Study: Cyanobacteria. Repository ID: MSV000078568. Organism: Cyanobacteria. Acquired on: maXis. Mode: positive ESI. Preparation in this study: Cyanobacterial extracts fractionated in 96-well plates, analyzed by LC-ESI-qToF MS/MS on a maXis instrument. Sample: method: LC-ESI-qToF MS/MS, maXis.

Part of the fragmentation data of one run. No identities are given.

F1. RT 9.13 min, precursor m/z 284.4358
<pre>
(251.1685 100),
(116.1064 84),
(282.1995 82),
(140.1048 75),
(156.1721 74),
(188.9426 74),
(219.9156 74),
(102.0914 72),
(247.2460 69),
(135.0523 66),
(184.8813 64),
(163.1485 62),
(125.0965 57)
</pre>

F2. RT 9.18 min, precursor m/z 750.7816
<pre>
(709.3811 100),
(711.3754 26),
(710.3781 24),
(712.3736 11),
(748.5396 7),
(465.2290 6),
(533.2457 6),
(346.2680 5),
(430.7191 5),
(156.0648 5),
(273.0587 5),
(693.3475 5),
(227.9540 5),
(533.9398 5),
(546.9049 5),
(226.9463 5),
(530.7629 5),
(226.1730 5),
(363.9555 5),
(680.2808 5),
(696.4219 5),
(556.8752 4),
(653.3159 4),
(696.3484 4),
(713.3812 4),
(157.1030 4),
(106.9506 4),
(278.8861 4)
</pre>

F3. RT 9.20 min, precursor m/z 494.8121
<pre>
(226.9495 100),
(288.9162 75),
(270.3185 58),
(351.0744 40),
(449.8398 40),
(143.1854 36),
(327.6664 34),
(492.2094 31),
(492.2712 31),
(279.8673 30),
(360.9479 30),
(404.2360 30),
(208.9087 28),
(242.2808 28),
(319.1360 28),
(359.7770 28),
(438.7737 28),
(456.2220 28),
(443.7205 27),
(489.2606 27),
(129.0685 27),
(331.1874 27),
(367.6661 27),
(407.1812 27),
(444.7270 27),
(493.2280 27),
(183.2100 26),
(417.7039 26)
</pre>

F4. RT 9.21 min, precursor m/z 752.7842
<pre>
(709.3779 100),
(710.3896 67),
(711.3849 65),
(712.3826 25),
(750.5551 25),
(695.3481 18),
(226.9458 14),
(713.3779 14),
(590.4869 13),
(258.0670 11),
(749.5281 10),
(709.4999 10),
(609.7473 10),
(696.3591 9),
(750.9727 9),
(288.9201 9),
(750.4988 9),
(603.8021 9),
(230.9379 8),
(447.2145 8),
(563.4637 8),
(341.2606 8),
(390.1354 8),
(522.3756 8),
(529.2514 8),
(305.1805 8),
(429.1886 8),
(313.2682 8)
</pre>

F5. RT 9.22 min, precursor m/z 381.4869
<pre>
(379.2394 100),
(379.2804 38),
(109.0994 29),
(331.2166 28),
(237.1200 20),
(113.0690 19),
(145.9414 19),
(243.9397 19),
(226.7601 18),
(239.2358 18),
(301.0928 18),
(242.1096 18),
(157.0882 17),
(240.2463 17),
(266.1233 17),
(328.6505 17),
(108.1040 17),
(309.8352 17),
(249.1508 16),
(356.8357 16),
(315.1923 15),
(378.4102 15),
(155.0103 14),
(249.1948 14),
(226.9459 14),
(251.2059 14),
(242.9276 14),
(227.1228 13)
</pre>

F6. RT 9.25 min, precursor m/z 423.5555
<pre>
(288.9200 100),
(220.9282 68),
(121.0961 51),
(284.9697 43),
(329.1842 40),
(315.2272 39),
(158.9670 38),
(221.1264 38),
(359.2071 38),
(149.0269 35),
(408.8091 35),
(126.0750 34),
(210.9727 34),
(247.0913 33),
(303.8158 32),
(127.0106 31),
(385.2379 31),
(153.0863 30),
(339.2270 30),
(218.9158 29),
(354.9884 29)
</pre>

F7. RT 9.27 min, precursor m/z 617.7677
<pre>
(615.3973 100),
(365.1365 96),
(367.2421 93),
(614.8765 91),
(530.2763 89),
(530.7300 88),
(277.1737 82),
(458.9921 82),
(297.2651 80),
(309.0050 79),
(507.2108 79),
(615.5302 79),
(317.0559 75),
(335.3240 75),
(262.9286 73),
(491.0967 73),
(424.3375 71),
(483.1656 71),
(146.9813 70),
(466.8950 70),
(482.3044 70),
(486.2627 70),
(600.4955 70),
(260.1483 68),
(497.0097 68),
(543.1461 68),
(278.1452 66),
(414.3712 66)
</pre>

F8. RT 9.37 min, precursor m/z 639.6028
<pre>
(552.2734 100),
(535.2599 93),
(579.2596 89),
(503.2439 88),
(451.2093 87),
(561.2493 86),
(507.2706 76),
(637.2694 69),
(580.2745 65),
(492.2063 62),
(537.2463 58),
(595.2874 58),
(314.1482 51),
(467.2342 51),
(311.9303 50),
(451.2812 50),
(190.1755 49),
(282.0993 48),
(90.9783 46),
(551.2725 46),
(553.2743 46),
(602.8555 46),
(451.3319 45),
(199.9230 44),
(295.1843 44),
(493.2663 43),
(508.2771 43),
(508.8814 43)
</pre>

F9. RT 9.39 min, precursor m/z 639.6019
<pre>
(535.2703 100),
(552.2661 73),
(503.2449 56),
(536.2723 50),
(579.2610 50),
(580.2646 48),
(561.2449 45),
(422.2462 44),
(451.2112 42),
(621.2701 38),
(421.2362 37),
(553.2775 37),
(466.2373 32),
(508.2794 31),
(475.2445 29),
(537.2628 28),
(551.2636 28),
(428.2048 26),
(452.2116 25),
(622.2762 25),
(562.2630 25),
(492.2094 22),
(594.2744 21),
(502.2280 21),
(226.9505 21),
(637.2766 21),
(479.2339 19),
(523.2318 19)
</pre>

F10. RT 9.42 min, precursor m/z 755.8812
<pre>
(711.3798 100),
(712.3771 80),
(752.4872 21),
(640.4819 18),
(226.9464 17),
(713.3845 15),
(737.4919 13),
(604.4456 13),
(622.4653 11),
(480.9122 11),
(238.8941 11),
(741.4932 10),
(353.2271 10),
(541.3030 10),
(347.0075 10),
(751.0434 10),
(402.3299 10),
(295.2415 9),
(605.4654 9),
(264.9720 9),
(513.6038 9),
(598.0804 9),
(501.1088 9),
(580.2260 9),
(744.8563 9),
(752.3417 9),
(330.1381 8),
(470.4020 8)
</pre>

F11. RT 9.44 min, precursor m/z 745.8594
<pre>
(709.3809 100),
(710.3869 28),
(209.1328 15),
(158.9589 14),
(711.3680 14),
(386.2325 13),
(353.2696 13),
(473.8979 12),
(469.9125 11),
(498.7994 11),
(653.3175 11),
(678.3459 11),
(683.7515 11),
(742.3435 11),
(413.2705 10),
(494.5778 10),
(580.4603 10),
(742.4763 10),
(226.9491 10),
(326.2484 10),
(443.8122 10),
(326.9604 10),
(569.4910 10),
(571.4650 10),
(211.1085 10),
(319.0717 10),
(474.9257 10),
(546.9092 10)
</pre>

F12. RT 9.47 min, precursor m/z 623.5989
<pre>
(550.2538 100),
(551.2581 50),
(477.2219 46),
(362.9312 21),
(479.2291 21),
(621.3868 20),
(521.2187 18),
(535.2320 17),
(184.8862 16),
(449.2615 16),
(592.2406 16),
(533.2559 15),
(418.8805 14),
(620.4131 13),
(616.8177 13),
(463.2084 13),
(620.5841 12),
(263.1612 12),
(464.2096 12),
(579.3010 12),
(288.9248 12),
(367.1891 12),
(546.3278 12),
(221.9408 12),
(544.7849 12),
(577.1718 12),
(600.7643 12),
(200.9505 11)
</pre>

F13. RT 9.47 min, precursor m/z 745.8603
<pre>
(709.3839 100),
(385.2461 17),
(724.3477 17),
(693.3513 16),
(694.3428 16),
(569.4562 14),
(710.3837 13),
(697.8190 11),
(711.3840 11),
(211.1693 11),
(699.4600 10),
(537.2181 10),
(224.2142 10),
(472.9037 10),
(530.3135 9),
(174.9377 9),
(708.9537 9),
(742.5010 9),
(382.4348 9),
(550.7363 9),
(185.1298 8),
(476.3933 8),
(631.4169 8),
(740.7020 8),
(743.0378 8),
(167.0648 8),
(169.1052 8),
(366.1604 8)
</pre>

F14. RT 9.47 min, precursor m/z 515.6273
<pre>
(451.1613 100),
(475.1971 71),
(475.3863 66),
(226.9606 64),
(371.3606 63),
(381.2881 63),
(242.9258 62),
(302.3297 60),
(441.3218 60),
(513.3195 59),
(493.2955 58),
(475.7942 56),
(382.9255 55),
(458.1319 55),
(478.7327 55),
(207.1321 52),
(408.2742 52),
(483.3848 52),
(501.3313 52),
(200.8631 49),
(252.8735 49),
(445.1422 49),
(387.2831 48),
(398.0190 48)
</pre>

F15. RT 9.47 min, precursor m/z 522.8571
<pre>
(479.2726 100),
(520.5793 83),
(480.2679 70),
(105.9201 64),
(521.3374 63),
(221.2062 62),
(508.4175 54),
(220.1333 52),
(309.1627 51),
(388.8424 51),
(513.8561 49),
(325.1533 47),
(512.0085 47),
(493.2734 45),
(341.3081 44),
(371.1421 44),
(520.2729 44),
(256.2544 43),
(480.9730 43),
(520.5122 43),
(247.1195 40),
(504.1062 40),
(294.6878 38),
(413.2950 38),
(369.2509 37),
(270.3145 36),
(184.8872 26)
</pre>

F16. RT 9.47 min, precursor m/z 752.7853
<pre>
(709.3799 100),
(711.3802 47),
(710.3867 39),
(712.3845 37),
(362.9274 7),
(696.3323 5),
(713.3927 5),
(226.9515 5),
(749.5062 5),
(571.2501 5),
(641.4844 5),
(252.2568 5),
(367.1281 5),
(597.2435 5),
(750.4850 4),
(335.0694 4),
(365.2662 4),
(748.8580 4),
(161.1338 4),
(174.9350 4),
(481.3353 4),
(585.3605 4),
(709.2503 4),
(313.2620 4),
(522.2252 4),
(618.7960 4),
(635.2575 4),
(220.9252 4)
</pre>

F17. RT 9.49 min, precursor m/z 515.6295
<pre>
(226.9495 100),
(284.1377 71),
(478.7638 70),
(330.2324 64),
(495.3887 64),
(319.0971 61),
(315.1040 59),
(398.7582 58),
(513.4554 58),
(391.2250 57),
(512.8064 57),
(513.2300 57),
(513.5366 57),
(243.1714 55),
(298.9904 55),
(311.9261 55),
(460.4076 55),
(467.3524 55),
(481.3054 55),
(510.3357 55),
(416.7531 54),
(453.7903 54),
(456.2095 54),
(460.4480 54),
(479.2677 54),
(173.1477 52),
(214.1495 52),
(438.6767 52)
</pre>

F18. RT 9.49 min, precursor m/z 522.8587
<pre>
(520.5748 100),
(521.3276 81),
(484.7644 77),
(153.1283 71),
(480.2680 71),
(214.1553 67),
(135.1353 66),
(174.8826 66),
(479.9705 66),
(504.9873 66),
(385.2385 64),
(393.7596 61),
(158.9993 59),
(184.8866 59),
(502.3571 59),
(182.8871 57),
(242.9493 57),
(340.3461 57),
(385.1798 57),
(343.2559 56),
(479.2592 56),
(453.1674 53)
</pre>

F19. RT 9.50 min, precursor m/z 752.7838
<pre>
(711.3799 100),
(709.3814 99),
(710.3836 46),
(712.3795 36),
(693.3455 9),
(695.3542 9),
(749.4962 8),
(313.2700 7),
(713.3851 7),
(158.9642 7),
(653.3237 6),
(712.2643 6),
(299.1969 6),
(161.1365 6),
(437.1897 6),
(683.0659 6),
(697.3365 6),
(321.2511 6),
(694.2870 5),
(714.4080 5),
(749.6215 5),
(692.2648 5),
(694.3645 5),
(713.9592 5),
(204.0484 5),
(586.4353 5),
(715.5207 5),
(362.9317 5)
</pre>

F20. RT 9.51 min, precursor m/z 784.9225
<pre>
(695.5161 100),
(782.5505 80),
(767.5073 66),
(226.9489 48),
(749.4750 31),
(693.5279 30),
(711.5187 27),
(750.4848 27),
(768.5247 26),
(654.4885 25),
(694.4992 25),
(510.8624 24),
(430.9243 23),
(696.5132 22),
(749.9455 22),
(636.4616 19),
(741.7170 19),
(274.8377 19),
(314.2820 19),
(645.3895 18),
(749.5953 18),
(200.1283 18),
(294.9311 18),
(552.7568 18),
(614.9282 18),
(594.4714 18),
(494.5974 17),
(362.9473 17)
</pre>

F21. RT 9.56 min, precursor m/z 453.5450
<pre>
(382.8324 100),
(451.3500 94),
(391.7405 91),
(366.7206 86),
(123.1168 80),
(205.0841 74),
(384.7151 74),
(158.9641 70),
(354.1157 68),
(451.2151 68),
(387.9337 67),
(413.2184 67),
(400.7471 62),
(404.9243 62),
(422.7249 62),
(244.2411 59),
(385.2381 59),
(410.1663 59),
(451.1659 59),
(360.8723 58),
(378.7787 58),
(295.2314 56),
(401.2173 56),
(450.7434 55)
</pre>

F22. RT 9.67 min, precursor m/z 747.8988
<pre>
(709.3777 100),
(710.3843 41),
(711.3818 29),
(712.3815 20),
(744.6247 7),
(745.4858 6),
(107.0474 4),
(693.3483 4),
(726.5829 4),
(709.1082 3),
(449.3169 3),
(263.1454 3),
(505.1975 3),
(709.8607 3),
(465.2251 3),
(517.3266 3),
(628.0822 3),
(494.5643 3),
(672.2921 3),
(220.9284 3),
(389.2557 3),
(694.3510 3),
(703.0860 3),
(731.5601 3),
(707.1649 3),
(745.6165 3),
(365.2590 3),
(654.3616 3)
</pre>

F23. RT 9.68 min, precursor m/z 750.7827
<pre>
(709.3807 100),
(711.3812 52),
(710.3848 39),
(712.3823 15),
(713.3879 7),
(693.3454 7),
(747.5254 7),
(747.8616 6),
(226.9504 5),
(748.5252 5),
(653.3130 4),
(313.2772 3),
(640.4802 3),
(714.4075 3),
(550.4711 3),
(711.5012 3),
(566.8824 2),
(571.8171 2),
(746.4763 2),
(746.8500 2),
(748.9900 2),
(315.0511 2),
(426.2426 2),
(633.3043 2),
(686.8260 2),
(681.5018 2),
(695.3478 2),
(729.5290 2)
</pre>

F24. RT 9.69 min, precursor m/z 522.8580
<pre>
(270.3151 100),
(520.5848 61),
(306.1548 59),
(423.3228 54),
(271.3192 49),
(519.5649 49),
(321.6865 43),
(340.3463 43),
(508.2299 43),
(260.8909 42),
(454.8465 42),
(388.8559 41),
(521.3265 34)
</pre>

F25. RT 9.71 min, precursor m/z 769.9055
<pre>
(654.4882 100),
(226.9496 76),
(636.4785 65),
(655.4937 50),
(498.9039 38),
(594.4683 38),
(751.5049 32),
(566.8906 28),
(767.4641 28),
(653.5373 28),
(634.8823 27),
(430.9110 27),
(396.2352 25),
(171.0802 25),
(766.3864 25),
(705.9855 23),
(196.0450 23),
(734.0626 23),
(701.3882 21),
(768.2472 21),
(130.0855 20),
(430.9549 20),
(501.2935 20),
(417.0375 20),
(698.3667 19),
(306.1930 18),
(632.4330 18),
(432.9192 18)
</pre>

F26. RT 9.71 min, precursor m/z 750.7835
<pre>
(709.3811 100),
(710.3843 46),
(711.3816 44),
(712.3820 30),
(748.5367 30),
(747.5356 26),
(693.3541 11),
(292.2267 8),
(653.3167 7),
(747.8466 7),
(293.2078 5),
(747.4237 5),
(346.2500 5),
(310.2420 5),
(275.1988 5),
(328.2459 5),
(426.2599 5),
(251.1996 4),
(425.2654 4),
(729.5325 4),
(730.5175 4),
(111.1183 4),
(216.0639 3),
(571.2841 3),
(694.3671 3),
(713.6796 3),
(447.2148 3),
(201.1200 3)
</pre>

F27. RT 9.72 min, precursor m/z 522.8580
<pre>
(521.3191 100),
(446.9371 82),
(184.9216 79),
(184.8918 77),
(252.8770 75),
(485.3567 74),
(197.0493 66),
(242.0012 66),
(521.0579 63),
(322.3755 62),
(385.1798 62),
(505.3227 62),
(506.5624 60),
(284.3188 58),
(396.4055 58),
(158.9641 57),
(480.2103 57),
(519.8369 57),
(215.1260 55),
(493.1901 54),
(520.5860 54),
(270.3163 52)
</pre>

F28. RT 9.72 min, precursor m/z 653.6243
<pre>
(503.2452 100),
(535.2702 90),
(507.2683 78),
(620.4143 73),
(552.2690 70),
(465.2259 66),
(580.2649 63),
(553.2745 60),
(422.2444 56),
(508.2860 55),
(579.2597 52),
(537.2589 45),
(566.2834 43),
(536.2689 41),
(492.2086 39),
(466.2315 39),
(562.2625 37),
(452.2120 32),
(449.2410 26),
(451.2074 23),
(607.2764 22),
(521.2532 22),
(518.1868 21),
(477.2648 21),
(407.2179 20),
(234.7789 20),
(631.4077 20),
(450.3297 20)
</pre>

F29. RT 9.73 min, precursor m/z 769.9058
<pre>
(654.4911 100),
(636.4763 72),
(655.4976 58),
(766.5012 56),
(226.9496 51),
(751.5056 46),
(594.4677 31),
(156.0251 28),
(656.4965 25),
(498.9040 23),
(767.5740 23),
(767.5207 23),
(566.8860 22),
(752.5049 22),
(637.4823 22),
(512.2686 21),
(396.2312 21),
(576.4536 21),
(577.4651 19),
(618.4642 19),
(701.3918 19),
(236.1481 18),
(753.5056 17),
(446.3061 16),
(679.5110 16),
(228.9586 15),
(424.9041 15),
(731.9684 15)
</pre>

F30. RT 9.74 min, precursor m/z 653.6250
<pre>
(465.2236 100),
(566.2853 88),
(579.2701 69),
(575.2626 68),
(503.2426 65),
(504.2470 58),
(535.2699 49),
(549.2805 48),
(421.2337 43),
(552.2738 43),
(422.2443 40),
(536.2711 38),
(466.2334 36),
(580.2643 34),
(576.2627 33),
(507.2799 33),
(593.2746 32),
(521.2820 27),
(561.2495 26),
(467.2404 25),
(635.2898 25),
(492.2208 24),
(477.2149 23),
(508.2803 23),
(547.2620 22),
(553.2876 22),
(451.2165 21),
(550.2867 21)
</pre>

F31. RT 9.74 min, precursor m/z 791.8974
<pre>
(372.2406 100),
(677.4827 85),
(220.0164 80),
(202.0065 69),
(676.4625 64),
(298.2373 56),
(773.4958 56),
(521.9119 51),
(711.3911 51),
(268.9578 50),
(709.3727 49),
(693.3538 48),
(611.4731 45),
(439.2844 44),
(483.0572 44),
(217.0798 43),
(359.2375 43),
(483.6696 43),
(533.2597 42),
(651.8391 42),
(226.9503 41),
(330.2343 41),
(439.7519 41),
(160.9748 40),
(174.0100 40),
(198.0476 40),
(331.2201 39),
(352.8961 39)
</pre>

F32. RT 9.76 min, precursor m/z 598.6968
<pre>
(595.9229 100),
(430.9101 87),
(226.9464 80),
(288.9207 60),
(596.9807 57),
(430.9459 53),
(254.1311 52),
(166.0863 51),
(275.1173 51),
(460.8443 51),
(595.3781 50),
(179.1284 49),
(158.9604 48),
(216.9213 47),
(463.1923 47),
(133.0821 46),
(326.2017 45),
(461.2630 45),
(498.8909 45),
(596.3082 45),
(596.9101 45),
(344.2329 44),
(454.1965 43),
(482.7724 43),
(588.4186 43),
(596.4184 43),
(430.9914 41),
(587.8856 41)
</pre>

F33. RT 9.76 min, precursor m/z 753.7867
<pre>
(709.3785 100),
(711.3790 86),
(710.3822 62),
(712.3793 35),
(750.4136 7),
(750.5110 7),
(695.3401 6),
(226.9518 6),
(749.5443 6),
(632.4269 5),
(434.2733 5),
(713.3868 5),
(694.3502 4),
(696.3423 4),
(700.1281 4),
(750.5494 4),
(288.1120 4),
(729.4217 4),
(409.1831 4),
(549.3875 4),
(511.1307 4),
(242.9303 4),
(294.2028 4),
(239.2231 3),
(388.8469 3),
(130.0853 3),
(430.9046 3),
(461.7802 3)
</pre>

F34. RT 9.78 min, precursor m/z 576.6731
<pre>
(573.9022 100),
(442.8631 94),
(565.8933 83),
(226.9486 70),
(540.8444 67),
(424.8914 66),
(377.2155 62),
(574.4078 61),
(573.4930 60),
(294.1245 57),
(366.3431 57),
(441.1545 56),
(540.3551 54),
(268.9804 52),
(514.2531 52),
(137.0292 51),
(566.3945 51),
(261.1348 50),
(300.0610 50),
(528.7888 50),
(554.7968 50),
(573.3968 50),
(574.4493 50),
(257.8942 48),
(430.9089 48),
(495.5652 48),
(507.1267 48),
(290.9255 46)
</pre>

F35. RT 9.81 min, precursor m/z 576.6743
<pre>
(573.9030 100),
(226.9508 50),
(362.9237 45),
(574.4053 41),
(573.3929 39),
(402.9646 36),
(575.1087 35),
(559.7524 32),
(301.2237 32),
(540.3265 32),
(205.1410 31),
(574.8978 30),
(509.2614 29),
(449.8269 27),
(440.8622 27),
(470.3759 27),
(540.8446 27),
(311.9398 26),
(328.3148 26),
(489.2999 26),
(504.3475 26),
(251.1993 25),
(447.9004 25),
(158.9615 25),
(166.0838 25),
(439.7391 25),
(565.3966 25),
(471.2913 24)
</pre>

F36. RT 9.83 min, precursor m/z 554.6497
<pre>
(216.9288 100),
(340.3638 97),
(551.9367 95),
(552.8623 93),
(232.1244 91),
(551.6272 91),
(181.0509 86),
(188.1033 86),
(442.9658 84),
(551.4227 84),
(525.2712 83),
(217.1235 81),
(431.1731 81),
(158.9613 79),
(282.8908 78),
(511.0767 78),
(169.1957 76),
(539.0041 76),
(551.3659 76),
(551.8853 72),
(515.8604 71),
(510.0965 66),
(330.8467 64),
(538.7731 62),
(539.4107 62),
(552.2750 62),
(552.3882 62),
(284.1304 60)
</pre>

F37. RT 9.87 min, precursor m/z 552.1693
<pre>
(550.6230 100),
(272.1877 62),
(545.8996 62),
(380.2860 58),
(544.3805 52),
(505.8317 50),
(543.3748 50),
(226.9531 47),
(311.2160 47),
(307.0320 44),
(318.0985 44),
(409.3239 43),
(423.2240 43),
(484.1809 43),
(545.3930 43),
(549.3685 42),
(345.8960 41),
(425.8309 40),
(543.8792 39),
(550.3745 31)
</pre>

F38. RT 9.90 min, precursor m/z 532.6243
<pre>
(530.3800 100),
(530.5220 72),
(509.3235 62),
(188.1059 58),
(362.9232 58),
(316.7989 56),
(336.2683 55),
(529.8829 53),
(449.9233 51),
(477.6704 51),
(133.0934 48),
(386.3669 48),
(527.6723 47),
(530.8685 47),
(117.0921 46),
(267.1655 46),
(158.9688 45),
(401.9302 43),
(430.9125 43),
(174.0228 42),
(521.3619 42),
(521.8707 41),
(530.6841 41),
(201.0349 40),
(497.2980 40),
(233.1287 39),
(451.7950 39),
(503.4937 39)
</pre>

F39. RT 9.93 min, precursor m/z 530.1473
<pre>
(528.3885 100),
(521.8676 89),
(378.7279 86),
(527.3931 86),
(243.9392 80),
(527.2888 79),
(316.8577 73),
(362.9300 72),
(226.9875 68),
(394.8929 68),
(521.3591 68),
(158.9664 63),
(213.1109 62),
(329.2959 62),
(174.9981 61),
(527.1106 61),
(395.7395 59),
(430.9063 59),
(462.8626 58),
(226.9485 56),
(105.0637 55),
(367.2804 55),
(402.2975 52),
(312.3228 49)
</pre>

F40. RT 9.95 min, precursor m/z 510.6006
<pre>
(508.5805 100),
(510.5938 10),
(507.8566 10),
(175.0930 9),
(226.9503 8),
(227.9540 8),
(508.4404 8),
(508.3316 8),
(254.1471 7),
(484.2034 7),
(499.3465 7),
(198.2239 7),
(256.2641 7),
(397.2534 7),
(445.2095 7),
(373.2074 6),
(381.2805 6),
(500.3697 6),
(243.0577 6),
(295.1800 6),
(311.1322 6),
(320.1747 6),
(345.9557 6),
(445.3255 6),
(507.2996 6),
(507.3953 6),
(366.2862 6),
(442.8783 6)
</pre>

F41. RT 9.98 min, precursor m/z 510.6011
<pre>
(508.5786 100),
(499.8480 16),
(158.9662 16),
(226.9495 11),
(499.3417 11),
(373.2073 10),
(336.2579 10),
(413.2672 7),
(500.8593 7),
(242.9267 7),
(420.4981 6),
(248.1121 6),
(166.0882 6),
(508.3827 6),
(285.2990 6),
(507.3072 6),
(298.1649 6),
(471.2049 6),
(172.0913 6),
(384.8203 5),
(453.7729 5),
(232.1227 5),
(335.2771 5),
(507.8728 5),
(239.1063 5),
(71.8886 5),
(178.1126 5),
(336.7959 5)
</pre>

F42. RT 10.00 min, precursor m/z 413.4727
<pre>
(411.4704 100),
(410.4710 89),
(371.1614 79),
(411.3042 71),
(345.1643 52),
(285.2724 50),
(393.7520 50),
(389.1732 46),
(146.1001 44),
(393.2544 44),
(160.0648 43),
(330.1564 43),
(306.2104 42),
(380.2712 41),
(238.9896 39),
(277.2207 39),
(348.1540 39),
(301.1363 38),
(343.1268 38),
(226.9519 36),
(259.1999 36),
(244.0546 34),
(392.7534 34),
(288.9236 33),
(395.4473 33),
(134.1011 32),
(228.9707 32),
(411.2589 30)
</pre>

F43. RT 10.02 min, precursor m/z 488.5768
<pre>
(216.9257 100),
(232.1335 84),
(423.1787 82),
(478.3495 82),
(413.2662 75),
(485.3352 73),
(146.1167 70),
(486.7897 69),
(315.7607 66),
(353.8120 66),
(353.8907 66),
(268.9673 64),
(485.7846 64),
(414.2741 63),
(419.2787 63),
(424.8897 60),
(452.8067 60),
(288.9191 59),
(351.1949 59),
(380.2745 59),
(477.3361 59),
(486.4649 59),
(226.9516 58),
(477.8254 58),
(158.9589 53),
(352.1971 53),
(442.1918 51),
(485.8375 49)
</pre>

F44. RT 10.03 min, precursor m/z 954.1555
<pre>
(226.9473 100),
(399.3935 42),
(430.9088 42),
(527.1701 38),
(631.2866 37),
(313.2660 36),
(928.4301 35),
(646.8188 34),
(783.8714 34),
(465.2330 34),
(404.2915 33),
(244.1848 32),
(753.3402 32),
(286.9885 31),
(362.9201 31),
(377.2077 31),
(528.9899 31),
(541.3859 31),
(158.9589 30),
(554.2110 30),
(884.5988 30),
(283.0247 29),
(216.9184 28),
(644.4073 28),
(649.2603 28),
(432.8357 27),
(785.8447 27),
(881.7192 27)
</pre>

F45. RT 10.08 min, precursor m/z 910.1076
<pre>
(226.9498 100),
(523.5951 67),
(321.8647 44),
(522.5935 44),
(838.9155 43),
(362.9277 41),
(330.2467 38),
(533.8021 38),
(671.2914 38),
(741.8240 38),
(209.1791 37),
(687.2270 37),
(787.4808 37),
(870.6006 36),
(529.1187 35),
(227.0148 34),
(294.9409 34),
(441.9326 34),
(635.8751 34),
(718.3572 34),
(184.0675 33),
(495.5479 33),
(296.8678 32),
(494.5594 32),
(729.8096 32),
(769.3392 32),
(363.2083 32),
(702.8694 32)
</pre>

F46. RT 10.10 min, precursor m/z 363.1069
<pre>
(226.9509 100),
(158.9621 41),
(361.1600 12),
(252.8703 11),
(90.9780 11),
(361.3106 10),
(321.8679 10),
(195.0653 10),
(320.2874 10),
(319.9254 9),
(320.8656 8),
(321.3077 8),
(220.9370 7),
(229.7840 7),
(79.0958 7),
(227.9440 7),
(361.2312 6)
</pre>

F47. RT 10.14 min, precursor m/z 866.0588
<pre>
(795.3967 100),
(477.3196 95),
(862.4782 87),
(430.9101 83),
(226.9480 80),
(480.5339 77),
(541.0106 75),
(838.5164 73),
(595.2182 71),
(285.1038 64),
(413.2559 64),
(728.7886 64),
(730.7171 64),
(716.0220 62),
(749.3639 62),
(242.9217 61),
(158.9588 60),
(132.9902 58),
(728.8358 58),
(459.0490 57),
(508.2017 57),
(646.1862 57),
(839.3348 57),
(243.9434 56),
(280.8930 56),
(539.1564 56),
(270.9850 55),
(863.3111 55)
</pre>

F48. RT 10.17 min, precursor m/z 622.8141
<pre>
(620.9189 100),
(536.2486 90),
(396.2662 87),
(464.9840 79),
(340.3515 75),
(601.7545 75),
(184.8834 71),
(620.5294 71),
(461.7632 68),
(488.9916 68),
(497.3783 68),
(620.4402 68),
(259.0938 67),
(433.2304 65),
(434.2235 61),
(477.2303 61),
(519.2729 61),
(244.0014 60),
(324.3679 60),
(501.2606 60),
(465.7309 58),
(270.9812 57),
(378.2680 57),
(485.8726 57),
(501.2269 57),
(216.9125 56),
(235.1250 56),
(299.1276 56)
</pre>

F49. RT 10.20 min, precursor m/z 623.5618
<pre>
(536.2369 100),
(580.2765 71),
(620.3973 66),
(537.2462 64),
(601.7496 54),
(620.4398 50),
(502.2300 49),
(479.2551 46),
(340.3652 46),
(472.2245 46),
(606.0623 46),
(620.9061 44),
(278.2217 43),
(294.9576 43),
(550.2319 43),
(502.5079 41),
(291.1529 39),
(396.2702 39),
(495.5783 39),
(498.7371 39),
(563.2930 39),
(564.2654 38),
(356.2264 38),
(563.4064 38),
(602.7604 37),
(621.6600 37),
(371.2301 36),
(621.4195 36)
</pre>

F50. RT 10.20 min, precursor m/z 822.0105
<pre>
(226.9508 100),
(321.8643 83),
(773.4277 83),
(158.9654 79),
(615.2372 78),
(785.5770 78),
(472.8084 76),
(282.8875 73),
(496.4114 70),
(653.3022 70),
(459.1971 68),
(641.7582 68),
(596.2857 67),
(785.9842 65),
(393.3564 62),
(243.9455 60),
(414.7807 60),
(461.3613 60),
(581.4051 60),
(779.4044 60),
(479.3770 59),
(687.7270 59),
(495.3480 57),
(819.6287 57),
(441.3383 56),
(445.2553 56),
(687.4348 56),
(329.2485 52)
</pre>

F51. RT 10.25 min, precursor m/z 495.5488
<pre>
(226.9508 100),
(158.9622 95),
(394.3071 64),
(393.2990 63),
(493.5560 60),
(269.3016 43),
(492.5463 41),
(362.9312 37),
(243.2841 36),
(227.9539 35),
(270.3141 35),
(493.4901 35),
(132.0512 34),
(318.7982 33),
(473.2890 33),
(404.0357 31),
(409.2840 30),
(430.9792 30),
(464.1780 30),
(290.7966 28),
(441.4890 28),
(453.8152 28),
(242.2749 27),
(322.9398 27),
(468.0399 27),
(127.1452 26),
(347.8827 26),
(486.7768 26)
</pre>
